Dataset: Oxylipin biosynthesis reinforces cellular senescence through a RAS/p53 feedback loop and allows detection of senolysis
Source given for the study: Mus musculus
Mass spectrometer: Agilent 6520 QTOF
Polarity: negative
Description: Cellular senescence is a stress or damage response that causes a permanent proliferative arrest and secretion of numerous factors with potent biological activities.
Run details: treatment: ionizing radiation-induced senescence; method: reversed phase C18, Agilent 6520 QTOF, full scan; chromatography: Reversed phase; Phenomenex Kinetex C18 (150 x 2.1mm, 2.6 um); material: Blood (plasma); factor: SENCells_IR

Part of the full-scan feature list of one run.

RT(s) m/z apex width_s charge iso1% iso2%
1190 702.541 8.4e2 17 - - -
1190 143.069 8.0e2 13 - - -
1191 687.412 2.2e3 32 - - -
1191 799.422 1.0e3 22 - - -
1191 783.432 9.8e2 9 - - -
1191 378.915 8.2e2 12 - - -
1193 1055.945 1.7e3 10 - - -
1194 313.220 1.8e3 22 - - -
1194 865.576 1.8e3 25 - - -
1194 789.534 1.2e3 12 - - -
1194 688.413 1.1e3 21 - - -
1194 673.367 1.0e3 15 - - -
1194 1036.994 9.8e2 7 - - -
1194 568.493 7.8e2 15 - - -
1195 343.206 9.2e2 11 - - -
1195 369.252 9.2e2 9 - - -
1195 279.230 9.0e2 15 - - -
1195 131.071 8.3e2 13 - - -
1195 211.132 7.8e2 25 - - -
1196 139.109 1.0e3 25 - - -
1197 185.191 2.1e3 10 - - -
1197 313.216 1.4e3 11 - - -
1197 685.398 1.4e3 26 - - -
1197 750.532 8.3e2 59 - - -
1199 327.231 2.2e3 11 - - -
1199 233.154 1.1e3 45 - - -
1199 159.068 8.3e2 17 - - -
1200 199.169 2.0e3 26 - - -
1200 801.415 1.9e3 18 - - -
1202 415.320 1.7e3 29 - - -
1202 715.511 1.1e3 35 - - -
1202 284.932 1.0e3 85 - - -
1202 211.135 9.9e2 21 - - -
1202 709.943 9.4e2 83 - - -
1202 303.226 9.0e2 9 - - -
1203 815.558 2.1e3 28 - - -
1203 775.594 2.0e3 24 - - -
1203 101.003 1.4e3 26 - - -
1203 773.531 1.2e3 24 - - -
1203 321.171 8.6e2 11 - - -
1205 281.247 1.7e3 61 - - -
1205 125.096 9.4e2 19 - - -
1205 768.857 7.6e2 10 - - -
1206 852.981 1.4e3 27 - - -
1206 1036.997 1.1e3 10 - - -
1206 239.123 1.0e3 18 - - -
1206 789.547 8.8e2 12 - - -
1206 803.555 8.6e2 12 - - -
1207 218.986 1.9e3 26 - - -
1207 141.090 1.4e3 21 - - -
1207 116.973 7.8e2 7 - - -
1209 548.416 2.2e3 39 - - -
1209 171.098 1.5e3 8 - - -
1209 800.017 1.2e3 18 - - -
1209 278.220 8.6e2 24 - - -
1210 325.238 7.9e2 14 - - -
1211 111.081 7.9e2 6 - - -
1212 285.032 2.1e3 24 - - -
1212 187.098 1.1e3 13 - - -
1213 153.092 1.2e3 11 - - -
1213 269.187 8.7e2 11 - - -
1213 143.069 7.7e2 14 - - -
1214 101.004 1.1e3 56 - - -
1214 85.065 9.1e2 29 - - -
1215 865.566 1.7e3 8 - - -
1215 171.102 1.4e3 8 - - -
1215 787.423 1.2e3 18 - - -
1215 983.023 1.1e3 12 - - -
1218 309.204 1.8e3 25 - - -
1218 656.366 1.2e3 11 - - -
1218 517.196 1.2e3 18 - - -
1218 557.478 1.0e3 12 - - -
1219 281.246 1.6e3 20 1 24 -
1219 765.523 1.2e3 43 - - -
1219 143.036 7.7e2 10 - - -
1220 155.103 9.6e2 15 - - -
1221 213.149 1.3e3 27 - - -
1221 489.306 1.1e3 20 - - -
1221 217.004 9.6e2 15 - - -
1221 1035.574 9.3e2 7 - - -
1221 885.497 8.4e2 12 - - -
1221 279.230 8.3e2 17 - - -
1221 549.414 8.3e2 30 - - -
1221 883.492 8.0e2 10 - - -
1221 425.313 7.9e2 9 - - -
1222 139.077 1.4e3 18 - - -
1223 701.558 2.0e3 89 - - -
1223 97.065 1.7e3 127 - - -
1224 489.297 1.2e3 9 - - -
1225 185.186 9.5e2 7 - - -
1227 785.430 1.3e3 15 - - -
1227 673.377 1.1e3 11 - - -
1227 313.220 1.0e3 9 - - -
1227 378.917 8.2e2 7 - - -
1229 817.555 1.2e3 79 - - -
1229 155.104 1.1e3 7 - - -
1230 229.179 1.4e3 5 - - -
1230 828.517 1.2e3 53 - - -
1230 257.172 1.1e3 7 - - -
1230 776.583 1.1e3 14 - - -
1230 829.489 9.7e2 9 - - -
1230 803.560 9.1e2 11 - - -
1231 120.039 2.0e3 37 - - -
1231 760.526 9.2e2 94 - - -
1231 111.079 8.6e2 15 - - -
1232 85.065 1.2e3 12 - - -
1232 791.542 1.1e3 9 - - -
1232 157.050 8.6e2 20 - - -
1232 423.330 8.1e2 11 - - -
1232 313.215 7.9e2 9 - - -
1233 840.567 1.3e3 47 - - -
1233 335.221 9.1e2 11 - - -
1234 139.076 1.9e3 44 - - -
1234 127.073 1.4e3 53 - - -
1235 766.537 1.5e3 23 - - -
1236 815.544 1.9e3 10 - - -
1236 141.051 1.8e3 45 - - -
1236 749.529 1.8e3 186 - - -
1236 802.556 1.6e3 24 - - -
1236 378.917 1.1e3 10 - - -
1237 155.070 1.4e3 30 - - -
1237 489.309 1.2e3 9 - - -
1237 137.095 9.5e2 17 - - -
1237 269.245 8.4e2 13 - - -
1237 211.128 7.6e2 9 - - -
1238 153.091 1.4e3 94 - - -
1238 221.152 9.8e2 12 - - -
1238 233.155 8.5e2 15 - - -
1239 194.989 2.2e3 11 - - -
1239 392.299 2.1e3 36 - - -
1239 249.964 1.5e3 33 - - -
1239 487.285 1.5e3 10 - - -
1239 701.367 1.1e3 12 - - -
1240 125.096 1.2e3 13 - - -
1241 155.105 1.3e3 23 - - -
1241 123.082 1.2e3 10 - - -
1241 174.967 8.1e2 30 - - -
1242 367.242 1.9e3 19 - - -
1242 200.120 1.2e3 34 - - -
1242 378.922 1.0e3 8 - - -
1242 785.437 1.0e3 12 - - -
1243 815.559 2.1e3 19 - - -
1244 141.090 1.8e3 58 - - -
1244 169.086 1.7e3 44 - - -
1244 728.523 1.2e3 69 - - -
1244 145.052 1.1e3 56 - - -
1244 702.543 1.1e3 22 - - -
1244 143.034 1.0e3 52 - - -
1244 131.069 9.7e2 12 - - -
1244 841.967 9.0e2 86 - - -
1244 223.021 8.3e2 10 - - -
1244 185.080 7.7e2 14 - - -
1245 773.518 2.0e3 18 - - -
1245 727.435 1.9e3 19 - - -
1245 229.177 1.5e3 12 - - -
1245 1036.995 1.5e3 21 - - -
1245 366.250 1.4e3 18 - - -
1245 385.234 1.3e3 6 - - -
1245 498.916 1.2e3 21 - - -
1245 883.066 8.6e2 27 - - -
1246 411.330 1.2e3 11 - - -
1246 259.240 7.6e2 12 - - -
1247 97.065 1.7e3 33 - - -
1247 741.520 1.4e3 15 - - -
1247 715.512 1.2e3 38 - - -
1247 133.053 9.1e2 39 - - -
1248 335.219 1.7e3 12 - - -
1248 765.526 1.4e3 26 - - -
1248 966.003 9.5e2 23 - - -
1248 866.580 8.4e2 17 - - -
1248 293.179 8.2e2 18 - - -
1249 300.263 1.0e3 13 - - -
1249 171.099 9.5e2 17 - - -
1249 109.065 7.7e2 65 - - -
1250 127.072 1.4e3 35 - - -
1250 195.137 1.3e3 19 - - -
1250 791.538 1.3e3 43 - - -
1250 157.086 1.2e3 25 - - -
1250 143.068 8.6e2 23 - - -
1250 167.105 7.8e2 24 - - -
1251 199.168 1.9e3 37 - - -
1251 692.400 1.5e3 29 - - -
1251 774.529 1.2e3 25 - - -
1251 376.279 1.1e3 42 - - -
1251 899.514 9.9e2 15 - - -
1253 749.527 1.8e3 36 - - -
1253 101.005 1.7e3 12 - - -
1253 508.470 1.0e3 44 - - -
1253 171.064 9.2e2 8 - - -
1254 601.280 1.4e3 24 - - -
1254 257.168 1.3e3 8 - - -
1254 658.422 1.1e3 12 - - -
1254 789.536 8.4e2 9 - - -
1254 341.237 8.4e2 8 - - -
1254 770.863 8.1e2 26 - - -
1254 594.507 7.7e2 21 - - -
1257 489.301 1.3e3 23 - - -
1258 213.147 1.4e3 46 - - -
1258 362.943 1.4e3 9 - - -
1258 321.174 1.0e3 45 - - -
